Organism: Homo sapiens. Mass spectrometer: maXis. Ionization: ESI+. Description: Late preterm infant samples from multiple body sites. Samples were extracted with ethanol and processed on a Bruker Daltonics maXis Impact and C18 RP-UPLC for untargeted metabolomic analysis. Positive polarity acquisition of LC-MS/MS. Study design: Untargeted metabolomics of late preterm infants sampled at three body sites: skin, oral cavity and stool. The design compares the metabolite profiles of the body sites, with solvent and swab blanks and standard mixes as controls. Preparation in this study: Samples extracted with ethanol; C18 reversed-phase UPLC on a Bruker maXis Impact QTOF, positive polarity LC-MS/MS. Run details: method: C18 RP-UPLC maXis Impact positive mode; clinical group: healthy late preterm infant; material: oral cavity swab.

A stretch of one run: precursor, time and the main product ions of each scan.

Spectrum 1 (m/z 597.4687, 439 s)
- abundant [over 20%]: 89.0630 133.0889 177.1155
- less abundant [5 to 20%]: 71.0894 85.1043 113.1362 117.0940 134.0926 221.1415 362.2370 384.2534 415.2628 595.3864
- low abundance [up to 5%]: 87.0466 90.0663 99.1194 107.0723 111.1212 125.1360 131.0745 135.0981 175.0995 178.1178 183.2144 227.2426 271.2675 283.1778 296.1972 315.2971 318.2145 318.7158 340.2251 340.7273 371.2359 594.4057

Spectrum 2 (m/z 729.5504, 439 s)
- abundant [over 20%]: 89.0629 133.0887 177.1151
- less abundant [5 to 20%]: 85.1041 87.0475 117.0942 127.1502 134.0919 175.0992 183.2139 221.1416
- low abundance [up to 5%]: 71.0889 90.0663 99.1200 107.0750 111.1205 113.1339 125.1350 131.0734 135.1037 141.1704 161.1212 178.1206 219.1267 227.2409 265.1689 271.2656 315.2973 406.2642 428.2786 547.3412 680.4465 685.5226 695.4116 727.4580 729.5511

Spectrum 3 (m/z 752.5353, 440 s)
- abundant [over 20%]: 751.5317 752.5353

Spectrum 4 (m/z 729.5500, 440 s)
- abundant [over 20%]: 89.0629 133.0887 177.1153
- less abundant [5 to 20%]: 85.1047 87.0472 99.1184 113.1349 117.0935 127.1510 131.0724 134.0925 175.0986 183.2142 221.1426 227.2408 315.2948 695.4146 729.5447
- low abundance [up to 5%]: 90.0676 111.1212 135.1047 141.1662 178.1178 227.1337 265.1696 271.2707 283.1825 406.2664 406.7659 459.3120 472.3022 494.3170 680.4493 696.4196 726.4846 727.4705

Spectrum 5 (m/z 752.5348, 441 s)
- abundant [over 20%]: 751.5320 752.5352

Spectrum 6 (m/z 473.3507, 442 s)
- abundant [over 20%]: 473.3537
- low abundance [up to 5%]: 89.0628 102.0718 124.0833 133.0888 177.1169 207.0581 233.0711 251.0852 277.1026 318.2106 321.1284 450.2925 450.7938 471.3403

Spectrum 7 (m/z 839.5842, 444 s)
- abundant [over 20%]: 839.5861
- low abundance [up to 5%]: 89.0623 133.0884 177.1155 835.6347 836.6360

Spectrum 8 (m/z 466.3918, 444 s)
- abundant [over 20%]: 85.1040 89.0626 133.0890 177.1159
- less abundant [5 to 20%]: 71.0895 90.0651 113.1355 134.0917 195.1253 239.1547 283.1799 289.1718 333.1926 419.2336
- low abundance [up to 5%]: 86.1114 87.0478 97.1035 99.1199 111.1209 117.0957 127.1508 131.0707 135.1053 178.1171 183.2132 296.1989 318.2142 375.2067 377.2226 431.2553 463.3094 464.3087

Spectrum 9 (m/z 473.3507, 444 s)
- abundant [over 20%]: 473.3536
- low abundance [up to 5%]: 85.1017 87.0474 89.0638 90.0636 102.0700 105.0377 133.0887 163.1149 177.1150 207.0561 233.0742 251.0839 277.0993 318.2128 333.2014 450.2930 471.3356

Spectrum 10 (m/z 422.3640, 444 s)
- abundant [over 20%]: 85.1047 89.0631 133.0893 239.1531
- less abundant [5 to 20%]: 71.0891 113.1343 134.0932 151.1004 177.1142 180.9923 195.1255 252.1719 274.1852 333.1944
- low abundance [up to 5%]: 79.0601 87.0464 99.1196 107.0729 127.1495 152.9936 162.9835 179.0049 183.2126 219.0025 240.1564 355.2265 365.1468 373.2293 387.2248 393.2205

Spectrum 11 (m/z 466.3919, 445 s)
- abundant [over 20%]: 85.1042 89.0627 133.0889 177.1143
- less abundant [5 to 20%]: 71.0890 134.0909 195.1251 239.1542 283.1782
- low abundance [up to 5%]: 69.0749 86.1085 90.0654 97.1043 107.0727 111.1198 113.1356 127.1522 131.0745 141.1657 151.1027 183.2147 221.1412 230.1574 296.2006 318.2103 333.1996 463.3218

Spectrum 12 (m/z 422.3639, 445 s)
- abundant [over 20%]: 71.0900 85.1049 89.0626 133.0888
- less abundant [5 to 20%]: 86.1067 107.0734 134.0923 151.0992 177.1145 180.9936 195.1266 239.1541 274.1829
- low abundance [up to 5%]: 87.0460 90.0646 97.1028 111.1175 113.1347 117.0953 152.9988 162.9852 178.1219 179.0019 237.0578 240.1578 252.1683 275.1898 333.1906 355.2143 377.3292 385.2613

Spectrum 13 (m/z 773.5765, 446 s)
- abundant [over 20%]: 89.0630 133.0887 177.1156
- less abundant [5 to 20%]: 85.1041 87.0476 113.1348 117.0941 127.1516 131.0743 134.0921 183.2149 221.1430 227.2399 271.2685 315.2936 739.4439 773.5767
- low abundance [up to 5%]: 71.0901 99.1207 107.0748 111.1196 135.1025 141.1659 161.1204 175.1002 178.1191 184.2167 265.1680 406.2656 428.2835 428.7832 591.3638 707.5004 724.4699 740.4492 770.5074

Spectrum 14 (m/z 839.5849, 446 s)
- abundant [over 20%]: 839.5862
- low abundance [up to 5%]: 89.0622 133.0881 177.1158 723.4687 836.6393

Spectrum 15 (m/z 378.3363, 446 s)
- abundant [over 20%]: 71.0895 85.1039 89.0629 133.0889 195.1256 230.1578
- less abundant [5 to 20%]: 90.0657 107.0735 113.1349 134.0896 139.0541 151.0983 177.1145 251.0853 277.0998
- low abundance [up to 5%]: 163.0297

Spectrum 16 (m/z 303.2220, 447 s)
- abundant [over 20%]: 89.0265 145.0896
- less abundant [5 to 20%]: 71.0168 99.0112
- low abundance [up to 5%]: 90.0300 107.0392 156.0740 165.0470 173.0858 183.0828 205.0179 251.0851

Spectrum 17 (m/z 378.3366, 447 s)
- abundant [over 20%]: 71.0894 85.1043 89.0625 133.0890 195.1269 230.1575
- less abundant [5 to 20%]: 90.0670 134.0921 139.0555 148.0598 151.0999 177.1151 196.1292 207.0521 277.0983
- low abundance [up to 5%]: 107.0747 126.0477 181.0454 251.0866 355.2274

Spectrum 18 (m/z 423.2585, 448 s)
- abundant [over 20%]: 152.9977 162.9822 180.9930
- less abundant [5 to 20%]: 134.9868 199.0039
- low abundance [up to 5%]: 181.9963 237.0570

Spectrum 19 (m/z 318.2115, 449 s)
- abundant [over 20%]: 149.0617 150.0669 207.0587 233.0741 251.0848 277.1003 318.2113
- less abundant [5 to 20%]: 89.0272 105.0376 106.0400 145.0205 161.0683 163.0311 181.0427 183.0787 189.0468 205.0951 225.0680 227.1081 274.1827 296.1989
- low abundance [up to 5%]: 95.0879 119.0011 137.0157 139.0539 145.0865 148.0592 151.0690 174.0792 184.0857 255.0750 275.1926 278.1045 296.6983 301.2138 303.1168

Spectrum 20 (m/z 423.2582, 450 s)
- abundant [over 20%]: 152.9978 162.9822 180.9931
- less abundant [5 to 20%]: 134.9870 199.0039
- low abundance [up to 5%]: 181.9966 237.0568

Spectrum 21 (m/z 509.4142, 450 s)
- abundant [over 20%]: 89.0628 133.0889 177.1151 296.1979 296.7000
- less abundant [5 to 20%]: 71.0898 85.1041 127.1507 134.0919 183.2147 205.0956 239.1543 274.1842 283.1814 327.2053 507.3163
- low abundance [up to 5%]: 83.0898 87.0450 90.0657 97.1039 99.1208 113.1358 117.0948 141.1651 178.1178 180.9940 195.1273 221.1446 227.2420 271.2669 277.0975 297.1978 318.2113 321.1301 441.1633 465.3853

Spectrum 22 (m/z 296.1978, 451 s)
- abundant [over 20%]: 161.0693 163.0320 183.0812 207.0571 233.0728 251.0839 277.0998 296.1990
- less abundant [5 to 20%]: 95.0879 119.0053 139.0525 145.0191 181.0421 189.0470 205.0964 225.0669 274.1864 275.1922
- low abundance [up to 5%]: 93.0736 100.9946 119.0881 121.1065 126.0464 133.1034 147.1232 148.0625 151.1189 162.0787 208.0609 226.0715 230.1577 252.0894 252.1733 278.1035 293.2019

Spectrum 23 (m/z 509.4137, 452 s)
- abundant [over 20%]: 85.1043 89.0630 133.0888 177.1163 296.1991
- less abundant [5 to 20%]: 71.0897 90.0664 117.0940 127.1497 134.0915 183.2137 274.1859 283.1762 296.6986 327.2103 507.3214
- low abundance [up to 5%]: 73.0679 87.0467 99.1194 107.0729 111.1172 113.1358 161.0652 178.1168 195.1265 221.1411 233.0749 239.1524 277.1021 297.1997 318.2162 328.2120 367.0897 441.1637 465.3837 475.2794

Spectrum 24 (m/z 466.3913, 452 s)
- abundant [over 20%]: 85.1046 89.0632 133.0885 177.1150 180.9931
- less abundant [5 to 20%]: 71.0888 83.0903 90.0659 97.1049 161.0680 162.9821 183.2154 195.1255 199.0039 239.1543 252.1706 283.1794
- low abundance [up to 5%]: 86.1079 87.0469 99.1189 107.0736 111.1196 113.1348 117.0938 127.1520 134.0920 141.1650 151.1000 152.9981 178.1174 221.1455 227.2397 237.0545 271.2689 296.1959 431.2499

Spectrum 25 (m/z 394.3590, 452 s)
- abundant [over 20%]: 85.1043 89.0626 133.0892 151.0996 195.1257
- less abundant [5 to 20%]: 71.0898 109.1035 134.0912 145.1026 147.1198 157.1033 159.1208 177.1151 196.1306 230.1570 251.0889 377.3349
- low abundance [up to 5%]: 83.0892 95.0900 97.1038 99.1193 107.0695 123.1211 126.0478 147.0411 187.1534 189.1666 197.1315 217.1561 252.1682 337.0910 391.7658

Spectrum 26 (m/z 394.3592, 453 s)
- abundant [over 20%]: 85.1051 89.0626 133.0883 151.0999 195.1263
- less abundant [5 to 20%]: 71.0894 90.0656 93.0727 97.1060 105.0732 107.0749 113.1358 131.0876 134.0920 145.1037 147.1161 148.0577 157.1039 159.1222 177.1141 196.1290 207.0551 230.1568 251.0854 277.1022 377.3362 391.7639
- low abundance [up to 5%]: 81.0727 83.0895 87.0480 103.0400 173.1371 199.1540 211.1488 233.0724

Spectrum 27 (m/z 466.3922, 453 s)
- abundant [over 20%]: 85.1045 89.0624 133.0885 177.1145
- less abundant [5 to 20%]: 71.0895 90.0667 97.1037 107.0738 134.0926 180.9924 195.1260 239.1527 252.1730 283.1799 431.2552
- low abundance [up to 5%]: 69.0718 73.0683 83.0897 99.1194 111.1170 113.1358 117.0949 145.1057 149.1013 149.1353 152.9993 178.1163 183.2141 199.0031 221.1420 230.1577 274.1813 318.2114 399.3341 400.3317 463.3251

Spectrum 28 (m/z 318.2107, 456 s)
- abundant [over 20%]: 149.0621 150.0657 183.0806 207.0571 233.0744 251.0843 277.1004 318.2115
- less abundant [5 to 20%]: 105.0366 106.0414 139.0573 145.0195 161.0685 163.0316 181.0414 189.0462 205.0942 225.0687 227.1065 252.0881 274.1841 278.1020 296.1996 296.7027 303.1173
- low abundance [up to 5%]: 100.9938 119.0059 137.0164 151.0675 187.0317 234.0832 252.1676 275.1948 293.2084 295.1107

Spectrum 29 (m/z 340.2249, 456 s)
- abundant [over 20%]: 105.0362 163.0779 207.0564 251.0850 277.1012 340.2242
- less abundant [5 to 20%]: 161.0677 163.0305 181.0432 183.0815 189.0475 205.0944 227.1064 233.0746 249.1207 298.2817 318.2106 318.7166 321.1237 338.1100
- low abundance [up to 5%]: 86.0661 100.9920 119.0902 135.1167 145.0176 164.0808 174.0723 225.0673 252.0906 252.1730 278.0999 280.2663 295.1142 303.1200 319.2182 322.1318

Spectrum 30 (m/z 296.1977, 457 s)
- abundant [over 20%]: 161.0679 163.0311 181.0410 183.0807 189.0470 205.0951 207.0569 233.0734 251.0843 277.1001 296.1984
- less abundant [5 to 20%]: 119.0039 126.0470 137.0147 139.0552 145.0203 148.0600 208.0616 225.0677 234.0779 252.0881 274.1825 278.1064
- low abundance [up to 5%]: 100.9941 155.0277 215.0258 231.0547

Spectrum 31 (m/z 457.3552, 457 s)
- abundant [over 20%]: 457.3566
- less abundant [5 to 20%]: 189.1654 207.1776 229.1615 233.1578 437.3482 455.3561
- low abundance [up to 5%]: 95.0869 119.0883 123.1193 133.1047 135.1194 139.0798 147.1185 154.0880 163.1517 175.1154 175.1505 190.1683 208.1820 215.1460 216.1510 230.1655 231.1800 234.1623 247.1725 248.1744 257.1914 283.2112 399.3138 400.3158 419.3388 438.3542 439.3493 441.3442 455.2908

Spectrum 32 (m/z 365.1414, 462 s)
- abundant [over 20%]: 365.1419
- less abundant [5 to 20%]: 105.0388 243.1045 251.0869 362.7398

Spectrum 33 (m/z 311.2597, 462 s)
- abundant [over 20%]: 105.0358 149.0623 311.2604
- less abundant [5 to 20%]: 107.0867 149.1348
- low abundance [up to 5%]: 95.0541 97.1004 121.1026

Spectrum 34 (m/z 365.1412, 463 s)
- abundant [over 20%]: 365.1415
- less abundant [5 to 20%]: 105.0361 243.1037
- low abundance [up to 5%]: 207.0572 233.0708 251.0815 363.2159

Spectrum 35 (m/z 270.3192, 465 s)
- abundant [over 20%]: 270.3187
- less abundant [5 to 20%]: 71.0888 85.1054 93.0717 161.0706

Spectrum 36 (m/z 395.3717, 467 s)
- abundant [over 20%]: 95.0883 105.0725 131.0880 133.1036 145.1035 147.1190 157.1033 159.1196 173.1352 199.1503 395.3731
- less abundant [5 to 20%]: 81.0731 83.0896 89.0634 91.0574 93.0731 107.0880 109.1043 117.0720 119.0878 121.1029 123.1197 135.1200 137.1351 143.0877 146.1069 149.1346 160.1230 161.1346 171.1185 185.1354 187.1515 195.1250 213.1675 241.1973 255.2146

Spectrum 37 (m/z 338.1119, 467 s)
- abundant [over 20%]: 98.9780 116.9892 134.9989 145.1045 158.9997 159.1215 177.0099 219.0196 338.1134
- less abundant [5 to 20%]: 106.0762 109.1029 133.1016 147.1193 153.0091 195.0204

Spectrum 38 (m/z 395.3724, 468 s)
- abundant [over 20%]: 81.0732 95.0881 105.0723 107.0882 109.1034 131.0874 133.1031 145.1033 147.1188 157.1030 159.1192 161.1352 173.1352 199.1509 395.3728
- less abundant [5 to 20%]: 91.0566 93.0726 97.1034 117.0715 119.0878 121.1030 123.1185 135.1188 137.1350 143.0870 146.1067 149.1351 160.1229 171.1191 175.1507 185.1347 187.1508 213.1660 227.1826 241.1985 255.2139

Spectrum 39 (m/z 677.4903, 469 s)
- abundant [over 20%]: 365.1411 677.4911
- less abundant [5 to 20%]: 337.1087
- low abundance [up to 5%]: 89.0619 184.0759 338.1133 366.1460 631.3983 675.4241

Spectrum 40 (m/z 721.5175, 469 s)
- abundant [over 20%]: 721.5175
- low abundance [up to 5%]: 89.0626 270.3210 337.1111 718.5095 719.4539
